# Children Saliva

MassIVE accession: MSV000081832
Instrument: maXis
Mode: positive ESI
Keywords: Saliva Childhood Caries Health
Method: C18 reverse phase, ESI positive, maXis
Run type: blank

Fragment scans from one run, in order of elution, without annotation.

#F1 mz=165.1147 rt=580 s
105.0626,0.55
125.1042,0.42
148.0875,0.44
165.1128,1.00

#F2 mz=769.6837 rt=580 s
164.9874,0.91
165.9867,0.49
178.9976,0.55
180.9845,0.47
194.9942,1.00
195.9968,0.55
199.0095,0.34
210.9860,0.27
212.9818,0.29
213.0075,0.85
214.9848,0.34
219.0105,0.29
228.9987,0.89
231.1989,0.40
232.2099,0.31
238.0039,0.32
239.0085,0.55
251.2828,0.22
263.0939,0.35
267.0875,0.13
271.1480,0.07
281.1080,0.25
297.0985,0.34
304.1259,0.27
435.2857,0.26
551.4829,0.11
749.6836,0.25
753.5943,0.16
765.7946,0.32
766.7041,0.27
766.8037,0.22
767.8268,0.30

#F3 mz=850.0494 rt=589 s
167.0346,0.11
175.9977,0.13
228.9149,0.07
300.9684,0.11
350.9704,0.15
401.2449,0.18
429.2778,0.11
433.2946,0.14
489.2302,0.18
543.9689,0.08
561.9847,0.11
563.9609,0.13
607.9729,0.21
656.0738,0.10
675.9705,0.13
807.9341,0.10
808.0005,1.00
808.1872,0.17
809.0057,0.28
809.0848,0.14
809.4149,0.21
810.0252,0.11
827.8191,0.12
847.5953,0.08
847.8762,0.10
850.0416,0.41

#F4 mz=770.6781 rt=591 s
101.0757,0.11
164.9884,0.24
178.9999,0.62
180.1080,0.07
181.0041,0.10
181.9960,0.10
182.1771,0.09
194.9956,0.16
195.9928,0.11
196.9773,0.09
205.0271,0.16
212.9995,0.22
214.0070,0.09
215.0282,0.15
221.0261,0.11
224.0259,0.08
229.0026,0.08
230.0008,0.16
231.0191,0.08
233.0004,0.10
237.0563,0.10
267.0912,0.10
299.0793,0.05
327.9706,0.08
418.2748,0.11
436.2723,0.12
448.3828,0.03
449.2917,0.04
690.5254,0.04
727.6544,0.08
751.7112,0.06
768.3489,0.03
768.6439,0.03
768.7377,0.05
768.8224,0.06
770.6816,1.00

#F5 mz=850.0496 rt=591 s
216.9502,0.14
228.9285,0.11
270.9925,0.10
311.7064,0.06
338.9336,0.07
420.0027,0.07
516.4409,0.10
538.3446,0.15
563.3799,0.09
563.9403,0.07
663.4431,0.08
671.2010,0.11
740.1016,0.08
742.0714,0.10
807.9999,1.00
808.1671,0.13
808.9970,0.15
809.9949,0.05
846.9472,0.05
847.7540,0.06

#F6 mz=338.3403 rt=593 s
121.1014,0.50
135.1136,0.60
219.2166,0.50
235.0721,0.52
240.2360,0.43
245.1387,0.48
321.2758,0.36
321.3099,1.00

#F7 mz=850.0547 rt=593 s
227.9276,0.11
285.0312,0.22
319.9347,0.22
356.9692,0.21
497.3261,0.17
561.9763,0.05
624.1289,0.10
635.9797,0.16
675.9775,0.06
781.7054,0.10
807.9956,1.00
808.8716,0.09
809.0053,0.29
837.5650,0.13
845.6384,0.14
846.8723,0.14
847.8865,0.21
850.0434,0.54

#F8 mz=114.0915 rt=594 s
113.0703,0.19
113.1030,0.04
114.0919,1.00
114.5467,0.02

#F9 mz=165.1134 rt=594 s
123.0927,1.00

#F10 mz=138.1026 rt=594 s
137.1061,0.22
138.1030,1.00
138.5433,0.04

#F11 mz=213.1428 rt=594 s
97.1077,0.18
101.0172,0.17
153.1696,0.16
190.0179,0.05
191.0303,0.10
191.9946,0.21
195.1045,0.21
195.2059,0.03
199.9833,0.16
213.1395,1.00

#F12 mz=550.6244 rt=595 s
182.0072,0.11
252.9852,0.10
296.3355,0.12
299.3357,0.10
307.8383,0.05
333.2066,0.08
445.2639,0.08
548.3431,0.09
548.3921,0.03
548.5317,0.06
550.6251,1.00

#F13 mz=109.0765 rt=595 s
80.9329,0.10
98.9472,0.15
109.0764,1.00

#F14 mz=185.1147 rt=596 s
116.9574,0.93
144.0257,1.00
144.1368,0.23

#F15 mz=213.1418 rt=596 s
98.1025,0.31
145.0404,0.24
164.0862,0.22
170.1853,0.33
195.1307,0.20
197.1065,0.32
213.1395,1.00

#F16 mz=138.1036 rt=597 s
137.0911,0.07
138.1015,1.00

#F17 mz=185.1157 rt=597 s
117.9338,0.09
117.9774,0.14
143.9561,0.22
161.9665,0.14
163.9988,0.07
172.9922,0.17
175.1997,0.05
185.1166,1.00

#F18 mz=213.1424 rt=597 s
83.0904,0.16
153.0753,0.08
153.1057,0.10
171.1905,0.20
172.9806,0.06
179.1026,0.10
195.1263,0.03
197.0774,0.09
197.1118,0.10
213.1406,1.00

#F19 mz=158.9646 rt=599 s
97.9673,0.58
113.9614,0.24
114.9469,0.15
115.9790,0.42
118.9424,0.33
128.9486,0.11
131.9768,0.26
135.9449,0.12
135.9821,0.17
139.9633,0.26
141.9607,1.00
146.9636,0.13

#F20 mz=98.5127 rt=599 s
78.0002,0.43
78.9989,0.13
87.0041,1.00
87.0734,0.05
88.0026,0.36
90.0084,0.27
95.0095,0.09
96.0115,0.24
97.0074,0.05

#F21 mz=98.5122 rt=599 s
74.9359,0.04
77.9992,0.14
82.9983,0.10
87.0052,1.00
88.0042,0.31
89.9427,0.05
89.9637,0.05
90.0079,0.09
92.9470,0.05
96.0092,0.12
97.0089,0.36

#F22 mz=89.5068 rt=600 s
77.9988,0.28
78.9996,0.04
82.9967,0.08
87.0041,1.00
88.0031,0.10

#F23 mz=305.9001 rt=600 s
109.0632,0.30
172.8589,0.59
173.8728,0.51
184.8648,0.43
202.8735,0.24
204.8846,0.23
213.8861,0.39
217.8632,0.39
218.8842,0.31
223.0047,0.24
223.8119,0.26
224.9427,0.26
225.1191,0.38
226.8905,0.52
230.8780,0.24
235.8797,0.23
241.9841,0.27
245.8857,0.31
246.8602,0.59
248.8887,0.48
253.8833,0.97
257.0553,0.29
258.8916,0.37
262.8419,0.23
263.8656,0.32
264.8740,0.86
270.9677,0.33
276.8963,0.36
281.8729,0.45
282.8832,1.00
283.0331,0.23
283.0712,0.26
283.8910,0.25
287.0991,0.25
296.9077,0.23
304.2974,0.29
